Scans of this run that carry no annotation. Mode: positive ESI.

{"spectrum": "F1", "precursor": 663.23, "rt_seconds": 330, "ions": [[341.1466, 5], [420.3013, 4], [493.3310, 5], [556.8674, 10], [574.1129, 5], [583.2020, 5], [586.1190, 4], [591.3457, 6], [599.1246, 5], [609.0847, 8], [609.9137, 4], [616.9270, 9], [619.2483, 9], [621.0421, 4], [622.8182, 7], [626.3306, 4], [627.2075, 19], [627.8571, 6], [644.2427, 7], [645.0867, 100], [646.2289, 14], [653.7014, 4]]}

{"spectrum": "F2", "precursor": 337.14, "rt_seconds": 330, "ions": [[275.0612, 9], [276.0881, 5], [276.9544, 4], [278.1358, 5], [290.9936, 12], [292.1177, 7], [293.1881, 11], [301.1624, 7], [302.0721, 6], [309.1584, 5], [318.1234, 10], [319.0701, 100], [320.0626, 17]]}

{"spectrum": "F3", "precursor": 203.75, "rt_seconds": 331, "ions": [[125.9156, 29], [139.9715, 8], [144.0806, 6], [146.9992, 4], [148.0802, 6], [157.0265, 24], [157.9286, 14], [159.0335, 7], [159.9837, 17], [160.9538, 15], [161.9931, 15], [162.9957, 8], [167.0299, 5], [167.9544, 10], [174.1549, 8], [175.0568, 25], [176.0053, 24], [185.0968, 49], [185.9549, 100], [187.1643, 9], [188.1875, 6], [189.2215, 5]]}

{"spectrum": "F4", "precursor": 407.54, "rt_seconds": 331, "ions": [[319.9248, 6], [328.0108, 11], [342.9635, 4], [344.0624, 5], [345.0569, 11], [346.0533, 12], [347.1294, 5], [348.1785, 6], [353.1751, 4], [354.0528, 5], [361.0326, 15], [362.1285, 14], [363.0470, 15], [364.1288, 9], [371.0285, 15], [372.0526, 16], [375.2416, 5], [378.3525, 3], [379.0719, 4], [389.0273, 100], [390.1321, 70], [391.2097, 7]]}

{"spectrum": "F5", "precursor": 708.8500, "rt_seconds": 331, "ions": [[296.9861, 5], [429.3855, 4], [505.9149, 4], [525.8505, 8], [529.3108, 4], [536.2497, 5], [581.1186, 5], [614.1242, 4], [620.3978, 7], [629.1854, 6], [646.1553, 10], [647.1137, 18], [663.2636, 13], [664.4019, 15], [665.5150, 4], [671.9644, 17], [673.1007, 22], [676.8121, 5], [690.0209, 100], [691.1511, 53], [691.9545, 12], [699.9497, 10]]}

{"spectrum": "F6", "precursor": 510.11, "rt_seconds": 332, "ions": [[439.1546, 3], [446.0715, 4], [447.2162, 6], [448.3530, 4], [450.2560, 4], [464.1683, 7], [465.2841, 8], [466.2215, 9], [473.2615, 4], [474.1331, 19], [474.9733, 11], [491.0503, 28], [492.0993, 100], [492.9437, 24]]}

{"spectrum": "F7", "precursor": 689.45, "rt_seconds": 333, "ions": [[326.3239, 6], [514.0141, 5], [522.2918, 6], [546.1162, 7], [586.9244, 5], [607.5970, 5], [618.0666, 6], [625.1699, 15], [628.2149, 8], [635.3123, 7], [636.1796, 8], [644.0198, 5], [644.5528, 7], [645.0635, 32], [646.1161, 5], [653.0804, 36], [654.1144, 5], [657.9554, 5], [658.5128, 12], [671.0453, 100], [672.0845, 25], [681.6378, 5]]}

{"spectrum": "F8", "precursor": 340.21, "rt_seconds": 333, "ions": [[182.1571, 3], [192.1005, 4], [210.2304, 4], [276.1919, 3], [278.1363, 3], [294.1148, 11], [294.9789, 5], [296.1052, 7], [297.2277, 3], [304.1668, 9], [305.1555, 3], [312.3100, 3], [322.0649, 100], [323.0426, 18]]}

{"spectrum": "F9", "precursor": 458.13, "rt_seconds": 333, "ions": [[376.2710, 4], [378.3153, 3], [394.0328, 6], [396.1084, 4], [411.2261, 4], [412.1462, 10], [413.2124, 7], [414.1987, 15], [415.2732, 5], [421.1295, 5], [422.1219, 23], [422.9618, 24], [427.2372, 3], [439.1674, 41], [440.1614, 100], [441.0601, 33]]}

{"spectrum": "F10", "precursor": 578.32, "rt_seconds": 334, "ions": [[264.2313, 4], [348.9663, 4], [473.4468, 4], [488.4473, 4], [498.2691, 5], [504.2627, 5], [516.0151, 6], [517.1967, 4], [525.0118, 5], [532.0660, 17], [533.0970, 4], [534.1366, 17], [542.1252, 16], [542.8997, 31], [544.2554, 4], [547.3206, 4], [551.4846, 3], [555.7481, 7], [560.1263, 100], [561.0664, 52], [562.2408, 5], [568.9153, 4]]}

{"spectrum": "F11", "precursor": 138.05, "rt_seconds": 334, "ions": [[56.0059, 5], [69.9126, 4], [81.1132, 3], [81.9178, 23], [91.9601, 4], [94.0192, 29], [94.9030, 33], [95.9785, 100], [96.8863, 47], [97.9739, 11], [105.8764, 5], [110.1111, 87], [110.9048, 51], [119.9430, 98], [121.0893, 32], [129.1441, 9]]}

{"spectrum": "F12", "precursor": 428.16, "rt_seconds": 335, "ions": [[269.1442, 3], [366.0821, 5], [374.1881, 6], [382.1056, 8], [383.0370, 5], [384.1224, 8], [391.2683, 3], [392.0955, 22], [392.9630, 15], [409.1369, 15], [410.0958, 100], [410.9970, 41]]}

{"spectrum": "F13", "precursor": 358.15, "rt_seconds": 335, "ions": [[268.1549, 3], [295.0899, 3], [296.1186, 5], [297.1527, 4], [298.2101, 6], [305.0916, 3], [311.3662, 3], [312.0883, 14], [313.2539, 5], [314.1663, 12], [321.9432, 12], [323.0209, 10], [339.0642, 5], [339.9913, 100], [341.0612, 32]]}

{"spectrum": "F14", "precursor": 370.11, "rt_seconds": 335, "ions": [[306.1898, 4], [308.1375, 7], [309.0144, 4], [310.1752, 4], [323.1395, 4], [324.0895, 17], [325.0857, 9], [326.1258, 5], [326.9166, 4], [333.1465, 5], [334.0422, 13], [335.0258, 5], [342.1242, 3], [351.1533, 30], [352.0246, 100], [353.0807, 25]]}

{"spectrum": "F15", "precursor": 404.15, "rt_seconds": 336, "ions": [[322.1256, 4], [332.1932, 4], [340.1188, 5], [341.0722, 5], [342.1984, 6], [344.1277, 6], [358.1004, 8], [359.2695, 4], [360.1487, 12], [361.2783, 4], [368.1768, 20], [369.0624, 23], [372.2162, 3], [386.1281, 100], [386.9269, 43], [394.6603, 3], [395.8982, 3]]}

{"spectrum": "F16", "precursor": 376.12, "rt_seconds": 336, "ions": [[232.2096, 3], [286.2418, 3], [287.0660, 5], [296.0625, 5], [311.9514, 5], [313.1234, 5], [314.1615, 9], [315.1286, 5], [316.1278, 5], [316.9842, 3], [323.0915, 4], [330.1282, 18], [331.2128, 16], [332.2063, 16], [333.2240, 3], [339.1406, 5], [340.1606, 17], [341.0944, 20], [344.1628, 4], [357.1540, 50], [358.0785, 100], [359.0230, 59]]}

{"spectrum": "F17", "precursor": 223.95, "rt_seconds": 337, "ions": [[149.9869, 5], [150.9750, 4], [163.0287, 6], [164.0905, 11], [164.9737, 10], [165.9978, 5], [177.1009, 15], [178.1039, 52], [179.0084, 18], [180.0736, 6], [181.0652, 10], [182.0061, 6], [188.0648, 4], [193.0791, 5], [194.0957, 4], [195.0570, 8], [196.0246, 8], [205.0948, 60], [206.0844, 100], [207.0757, 12], [208.1776, 7], [209.1475, 4]]}

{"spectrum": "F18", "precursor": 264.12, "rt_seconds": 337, "ions": [[178.0403, 5], [190.1339, 6], [201.9969, 5], [204.2506, 6], [205.1718, 3], [206.0124, 4], [218.0442, 15], [220.0583, 14], [222.0292, 5], [228.1547, 4], [232.0930, 5], [236.0492, 5], [246.0538, 100], [246.9721, 12], [255.0152, 4]]}

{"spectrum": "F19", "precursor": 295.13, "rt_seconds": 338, "ions": [[178.9949, 3], [231.1070, 5], [233.1308, 10], [234.0080, 5], [235.1149, 3], [249.0642, 10], [250.1321, 7], [251.1978, 10], [259.1088, 5], [263.1156, 4], [267.1377, 3], [276.1455, 16], [277.0541, 100], [278.1056, 13]]}

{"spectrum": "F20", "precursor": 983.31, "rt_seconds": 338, "ions": [[309.3054, 36], [342.2828, 46], [345.0143, 21], [434.9608, 12], [438.0489, 33], [454.0008, 17], [497.0529, 10], [545.8071, 35], [557.0279, 14], [572.2648, 22], [582.3200, 27], [610.7895, 15], [616.4235, 31], [708.3828, 13], [753.0319, 16], [866.9291, 28], [903.4050, 25], [919.1690, 21], [938.9019, 83], [939.4087, 56], [955.8013, 10], [965.3491, 100]]}

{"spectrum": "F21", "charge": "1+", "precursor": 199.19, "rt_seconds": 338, "ions": [[68.9084, 5], [81.0150, 7], [82.9779, 5], [83.9313, 5], [85.8718, 6], [95.9523, 8], [97.0452, 9], [107.0819, 4], [121.1040, 7], [121.9807, 4], [139.0625, 5], [152.9296, 26], [153.9528, 7], [154.9951, 5], [157.1311, 5], [157.8885, 20], [163.0782, 14], [167.0293, 6], [171.0271, 11], [181.0038, 100], [181.9726, 16], [189.9246, 6]]}

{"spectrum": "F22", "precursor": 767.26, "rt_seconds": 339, "ions": [[253.9789, 10], [284.1079, 10], [301.2724, 10], [309.1665, 10], [427.1578, 10], [531.7748, 14], [535.2630, 14], [596.1299, 9], [607.4147, 10], [639.3859, 11], [665.5438, 14], [680.8339, 10], [687.0256, 20], [705.1686, 12], [713.1530, 28], [714.6934, 17], [723.4709, 12], [724.0641, 13], [728.1877, 11], [731.2438, 18], [749.0764, 100], [750.1131, 21]]}

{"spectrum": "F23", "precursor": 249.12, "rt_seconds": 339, "ions": [[136.1257, 3], [161.1466, 3], [177.0697, 4], [187.0097, 8], [189.0436, 17], [190.1008, 9], [191.1319, 4], [203.0518, 53], [204.0976, 12], [205.0642, 15], [206.1308, 4], [207.0590, 6], [212.1540, 4], [212.9971, 4], [219.1164, 4], [220.0232, 4], [221.1230, 11], [230.1015, 25], [230.9716, 100], [232.1209, 18], [240.1846, 5]]}

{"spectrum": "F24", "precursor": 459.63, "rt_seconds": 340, "ions": [[379.1023, 3], [380.0689, 6], [396.0388, 3], [397.2212, 10], [405.0116, 7], [406.2690, 4], [406.8030, 3], [412.9758, 13], [414.0135, 8], [415.2602, 19], [416.2359, 9], [422.9877, 19], [424.0248, 18], [425.0975, 20], [431.1532, 4], [441.0724, 100], [442.0544, 95], [442.9552, 11], [450.0254, 4]]}

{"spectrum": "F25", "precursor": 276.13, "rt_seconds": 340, "ions": [[161.9986, 4], [176.1635, 3], [190.0402, 4], [202.1178, 3], [203.1304, 4], [212.2399, 4], [214.1981, 7], [216.0681, 9], [217.1874, 10], [230.0660, 14], [231.0554, 7], [232.2101, 22], [233.1445, 4], [240.0339, 7], [244.1044, 3], [248.1914, 8], [257.2088, 3], [258.1374, 100], [259.1589, 20], [276.1304, 49]]}

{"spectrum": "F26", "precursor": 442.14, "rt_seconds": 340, "ions": [[360.3636, 3], [382.1745, 4], [383.0116, 3], [388.1143, 3], [396.1067, 9], [397.0088, 6], [398.1696, 9], [399.1067, 5], [405.9931, 13], [406.9981, 13], [423.1892, 23], [424.1115, 100], [425.0413, 34]]}

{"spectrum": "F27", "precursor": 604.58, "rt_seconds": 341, "ions": [[409.1850, 8], [457.4951, 4], [479.1136, 6], [492.1977, 6], [496.2496, 9], [518.2775, 3], [522.9711, 5], [524.2525, 4], [528.4112, 7], [539.9724, 4], [543.1334, 4], [550.8963, 15], [560.1522, 21], [560.9553, 20], [561.5653, 3], [568.1506, 7], [568.9756, 30], [581.2872, 6], [586.0960, 100], [587.1595, 81], [595.2144, 6], [596.1459, 6]]}

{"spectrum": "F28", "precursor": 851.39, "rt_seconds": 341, "ions": [[419.7999, 17], [422.2238, 26], [435.3641, 13], [489.9235, 13], [526.0110, 21], [572.9036, 20], [580.2164, 14], [637.2350, 13], [663.5724, 15], [672.5527, 27], [729.8185, 17], [762.1373, 14], [762.7466, 13], [775.0624, 20], [788.9506, 28], [791.3926, 19], [797.9550, 16], [807.1907, 28], [816.1772, 20], [829.7250, 19], [832.7609, 100], [833.5532, 61]]}

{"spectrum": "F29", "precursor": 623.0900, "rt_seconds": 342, "ions": [[398.9625, 4], [432.1963, 5], [436.3229, 5], [535.1604, 4], [541.9998, 6], [543.4374, 4], [552.0459, 11], [556.8837, 5], [561.2974, 12], [562.2525, 8], [565.3936, 6], [569.9104, 7], [577.1596, 6], [578.1954, 9], [579.0911, 21], [580.0778, 6], [586.1753, 11], [587.1136, 37], [591.5649, 4], [604.1807, 51], [605.0497, 100], [606.0594, 21]]}

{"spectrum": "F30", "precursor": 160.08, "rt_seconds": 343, "ions": [[84.9255, 4], [98.0425, 11], [100.0436, 28], [101.9068, 5], [102.9814, 5], [114.0335, 48], [114.9212, 12], [115.9170, 8], [117.9174, 20], [127.9766, 9], [132.0219, 27], [132.9172, 4], [141.9677, 100], [143.0325, 25]]}

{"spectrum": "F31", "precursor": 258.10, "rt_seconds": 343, "ions": [[198.1039, 9], [211.9828, 9], [213.0472, 10], [214.0359, 6], [215.0085, 3], [222.1060, 6], [226.0035, 4], [230.0505, 8], [239.1088, 11], [240.0485, 100], [241.0684, 19]]}

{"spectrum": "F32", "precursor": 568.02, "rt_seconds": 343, "ions": [[354.1684, 3], [378.2131, 5], [436.2490, 4], [469.1063, 6], [486.8241, 4], [490.1365, 4], [505.2549, 8], [506.0928, 4], [508.2954, 5], [515.1537, 5], [521.1094, 4], [522.1725, 8], [523.2231, 25], [524.3376, 15], [531.0593, 21], [532.0620, 30], [533.0042, 15], [549.1605, 82], [550.0357, 100], [551.0149, 26], [559.0111, 7], [559.7230, 4]]}

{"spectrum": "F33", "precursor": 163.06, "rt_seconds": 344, "ions": [[90.9533, 8], [101.1235, 4], [104.9359, 3], [107.0657, 5], [116.9573, 6], [119.8735, 5], [120.9249, 100], [121.8824, 8], [135.0715, 11], [135.9379, 5], [138.9902, 4], [145.1053, 27], [145.9821, 9]]}

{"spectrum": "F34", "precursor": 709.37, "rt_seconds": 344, "ions": [[301.3146, 3], [325.0008, 6], [374.1621, 6], [505.8160, 7], [577.9888, 6], [584.8727, 5], [602.4141, 4], [611.1539, 5], [618.0836, 5], [630.0277, 4], [635.1901, 7], [648.2790, 4], [663.2207, 3], [665.1097, 21], [667.0248, 3], [673.1521, 12], [673.6788, 4], [678.1520, 10], [690.6681, 13], [691.2346, 100], [692.1076, 24], [699.6267, 3]]}

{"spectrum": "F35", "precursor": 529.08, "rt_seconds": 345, "ions": [[431.0963, 4], [437.7255, 4], [440.1881, 5], [456.2343, 3], [465.1234, 6], [467.0959, 9], [468.0252, 8], [469.1375, 4], [475.1094, 3], [482.2455, 4], [483.1932, 7], [484.1835, 13], [485.2170, 7], [486.0528, 4], [493.0376, 21], [494.0170, 10], [498.3319, 5], [501.1028, 4], [507.7850, 5], [510.1953, 50], [511.0740, 100], [512.2078, 19]]}

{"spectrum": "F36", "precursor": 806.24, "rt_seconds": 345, "ions": [[252.1002, 5], [434.2092, 23], [478.2266, 5], [572.5562, 9], [581.5509, 6], [673.1450, 7], [680.4768, 7], [683.7188, 10], [718.0660, 5], [726.1098, 9], [727.2478, 5], [732.8184, 7], [743.0544, 6], [744.0451, 15], [753.1723, 6], [761.3943, 6], [762.4247, 7], [770.9490, 11], [775.1656, 6], [785.3292, 9], [787.5408, 24], [788.0558, 100]]}

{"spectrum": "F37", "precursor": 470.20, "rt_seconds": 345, "ions": [[380.3526, 3], [406.0965, 3], [409.0600, 4], [410.9151, 3], [424.2484, 8], [425.2639, 8], [426.1500, 8], [427.1338, 4], [434.0203, 13], [435.0507, 11], [441.9612, 4], [451.2199, 24], [452.0849, 100], [453.0426, 28]]}

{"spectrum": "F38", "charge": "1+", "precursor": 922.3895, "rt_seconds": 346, "ions": [[302.1216, 9], [391.2536, 11], [445.1584, 7], [534.3031, 15], [630.1353, 12], [719.2282, 100], [904.1903, 11]]}

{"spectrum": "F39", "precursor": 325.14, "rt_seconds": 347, "ions": [[261.1009, 3], [263.1518, 5], [264.0682, 4], [265.0874, 4], [268.0969, 61], [269.1412, 56], [279.0715, 18], [280.1011, 7], [281.2030, 12], [289.1282, 12], [297.0472, 6], [307.0975, 100], [308.1067, 20]]}

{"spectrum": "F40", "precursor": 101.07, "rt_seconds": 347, "ions": [[56.0082, 6], [57.9993, 3], [72.0561, 7], [73.9690, 25], [83.0196, 100], [84.0293, 15]]}

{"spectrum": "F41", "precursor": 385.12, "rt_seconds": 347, "ions": [[303.0570, 3], [320.9937, 5], [323.0614, 5], [325.1609, 5], [331.0194, 3], [339.2624, 17], [340.2693, 5], [341.1889, 11], [349.1335, 11], [367.0181, 100], [367.9423, 21]]}

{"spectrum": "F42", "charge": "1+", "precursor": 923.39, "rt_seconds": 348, "ions": [[302.1638, 11], [391.1720, 9], [446.3607, 3], [534.1632, 9], [535.3215, 4], [630.0305, 16], [719.1750, 100], [720.1342, 31], [905.2082, 7]]}

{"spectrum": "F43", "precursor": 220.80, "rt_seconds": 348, "ions": [[134.0288, 5], [139.0543, 4], [147.9806, 6], [153.1413, 4], [160.0639, 5], [161.0037, 5], [163.0686, 7], [164.9697, 4], [173.9996, 9], [175.0162, 13], [176.0498, 9], [177.0163, 15], [178.0546, 7], [179.0587, 9], [190.1946, 4], [192.1116, 15], [193.0543, 14], [202.0610, 54], [203.0252, 100], [203.9541, 19], [204.9655, 4], [212.1183, 7]]}

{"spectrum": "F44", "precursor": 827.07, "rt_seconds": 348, "ions": [[293.2225, 8], [294.0083, 8], [315.2082, 7], [344.1058, 8], [398.0738, 7], [411.0946, 6], [508.3374, 8], [511.0997, 8], [534.4104, 8], [564.3833, 19], [666.2927, 10], [701.3829, 8], [727.0941, 6], [745.9825, 15], [761.6501, 16], [783.0933, 42], [791.1841, 10], [792.6063, 14], [794.6091, 9], [798.0119, 12], [808.2695, 47], [809.2350, 100]]}

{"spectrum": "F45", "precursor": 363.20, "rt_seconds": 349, "ions": [[274.1516, 4], [275.0349, 5], [290.1877, 5], [291.1218, 4], [299.1186, 5], [299.9559, 3], [301.1528, 5], [302.0208, 5], [303.0507, 6], [304.1755, 6], [317.0894, 15], [318.1308, 9], [319.2148, 16], [320.1093, 5], [327.0364, 17], [328.1032, 6], [331.1135, 3], [344.1405, 9], [345.0528, 100], [346.1102, 37], [347.0495, 5], [354.0124, 4]]}

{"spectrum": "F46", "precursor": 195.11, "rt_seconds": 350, "ions": [[88.9135, 8], [108.0396, 16], [109.0434, 4], [132.9688, 8], [134.9632, 5], [137.9518, 15], [139.1476, 6], [149.0024, 14], [151.0161, 43], [152.0259, 4], [152.9770, 10], [153.8868, 4], [166.9774, 7], [176.0588, 3], [177.0023, 100], [177.9696, 11]]}

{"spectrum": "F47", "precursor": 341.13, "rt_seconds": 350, "ions": [[261.0778, 3], [267.2140, 3], [276.9923, 6], [279.0692, 8], [280.1717, 3], [281.1584, 5], [282.1596, 4], [287.0864, 3], [295.1134, 18], [296.1625, 6], [297.1724, 13], [305.0462, 14], [306.0760, 5], [308.9509, 4], [313.1075, 4], [322.1734, 17], [323.0224, 100], [324.0685, 25]]}

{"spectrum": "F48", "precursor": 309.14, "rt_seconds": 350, "ions": [[220.0632, 6], [221.0402, 3], [245.3084, 3], [247.0708, 8], [248.0390, 5], [249.0955, 5], [263.1804, 12], [264.0754, 8], [265.2607, 12], [266.1742, 4], [272.2416, 3], [272.9971, 10], [277.0312, 3], [281.0127, 4], [290.2576, 15], [291.1301, 100], [292.0511, 17]]}

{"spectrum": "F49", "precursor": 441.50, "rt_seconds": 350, "ions": [[361.1404, 5], [369.1442, 3], [376.9713, 6], [378.0717, 5], [379.1097, 9], [380.2710, 3], [381.1008, 3], [395.1006, 12], [396.1511, 7], [397.1960, 15], [398.2199, 6], [405.0018, 15], [406.0297, 13], [423.0494, 100], [423.9659, 68], [425.1631, 6], [431.9309, 4]]}

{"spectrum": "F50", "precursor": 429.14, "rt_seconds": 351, "ions": [[339.0694, 4], [356.3189, 6], [365.2131, 5], [366.0956, 7], [367.0540, 8], [368.1020, 4], [370.1402, 3], [383.0014, 19], [384.2841, 5], [385.2401, 14], [393.0741, 20], [394.0437, 8], [396.8071, 3], [410.1892, 27], [411.0974, 100], [412.0439, 29], [413.3205, 3], [420.3003, 4]]}

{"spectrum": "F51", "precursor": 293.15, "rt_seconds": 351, "ions": [[134.9591, 4], [205.0166, 3], [219.0887, 4], [231.0573, 6], [234.1618, 3], [247.0405, 13], [248.1046, 5], [249.0758, 11], [257.0112, 6], [263.1473, 15], [265.1660, 6], [274.2266, 10], [275.1378, 100], [276.0688, 14]]}

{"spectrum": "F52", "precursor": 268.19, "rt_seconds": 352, "ions": [[154.0338, 4], [180.0309, 3], [190.0431, 5], [193.9333, 4], [204.0767, 4], [208.0868, 9], [222.1411, 9], [223.0888, 4], [224.1888, 8], [232.0588, 8], [235.9907, 4], [240.1544, 8], [250.1122, 100], [251.0242, 17]]}

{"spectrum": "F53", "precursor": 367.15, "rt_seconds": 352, "ions": [[233.0537, 20], [234.0894, 3], [303.0909, 4], [305.0303, 8], [306.1747, 5], [307.0349, 4], [320.0634, 4], [321.1160, 12], [322.1419, 6], [323.0653, 9], [324.1729, 4], [330.1145, 4], [331.1507, 11], [348.1212, 30], [349.0953, 100], [350.0656, 24], [357.9347, 3]]}

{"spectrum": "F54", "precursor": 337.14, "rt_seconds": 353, "ions": [[273.0948, 5], [275.0940, 11], [276.0985, 3], [277.1034, 3], [291.0553, 12], [292.1785, 7], [293.1842, 15], [301.1118, 10], [305.1972, 3], [309.1359, 5], [318.2147, 9], [319.0625, 100], [320.1628, 18], [327.8729, 3]]}

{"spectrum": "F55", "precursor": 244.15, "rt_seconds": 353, "ions": [[151.9063, 4], [170.0689, 100], [198.0092, 5], [208.0344, 9], [226.1026, 35], [227.0453, 8]]}

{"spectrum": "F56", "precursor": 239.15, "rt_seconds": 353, "ions": [[88.8882, 34], [132.9191, 100], [151.1079, 13], [165.0766, 7], [176.9848, 24], [179.1234, 4], [183.1373, 4], [193.1217, 13], [194.1580, 3], [195.1293, 11], [197.1528, 5], [203.1593, 5], [210.9765, 8], [221.0519, 81], [222.0976, 11]]}

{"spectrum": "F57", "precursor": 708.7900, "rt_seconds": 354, "ions": [[205.1064, 9], [253.0905, 9], [307.1750, 7], [430.7611, 7], [521.2967, 8], [528.1987, 11], [624.2451, 8], [628.9451, 11], [633.4918, 9], [647.2564, 18], [648.3130, 11], [655.1250, 20], [663.0353, 13], [664.2645, 23], [665.1810, 33], [667.9456, 9], [672.0949, 54], [673.0549, 31], [674.1060, 10], [690.0303, 100], [691.1028, 84], [692.1682, 10]]}

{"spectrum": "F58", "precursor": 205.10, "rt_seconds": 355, "ions": [[130.1438, 4], [187.1169, 16], [187.9819, 100]]}

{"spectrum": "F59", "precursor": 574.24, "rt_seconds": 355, "ions": [[494.1639, 100], [537.8734, 3], [538.8834, 6], [542.9680, 14], [555.2609, 3], [556.0941, 16], [557.0464, 6]]}

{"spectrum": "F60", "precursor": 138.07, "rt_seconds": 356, "ions": [[82.0063, 18], [82.9928, 14], [92.9285, 9], [93.9064, 7], [94.9065, 8], [96.9597, 21], [106.0279, 4], [109.0688, 5], [109.9821, 56], [111.0968, 36], [119.9872, 100], [120.9783, 37]]}

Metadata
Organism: Ircinia campana
Instrument: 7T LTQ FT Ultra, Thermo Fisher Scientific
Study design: Dissolved organic matter in reef seawater was profiled to test how sponge metabolism changes its composition. Seawater entering (inhalant) and exiting (exhalent) two Caribbean sponge species was compared with off reef seawater.
This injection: method: reverse phase LC, positive ESI, FT-ICR; treatment: inhalant reef water; material: seawater dissolved organic matter extract; setting: near-shore hard bottom reef
Title: MetaboLights MTBLS281 - GNPS Sponge exhalent seawater contains a unique chemical profile of dissolved organic matter
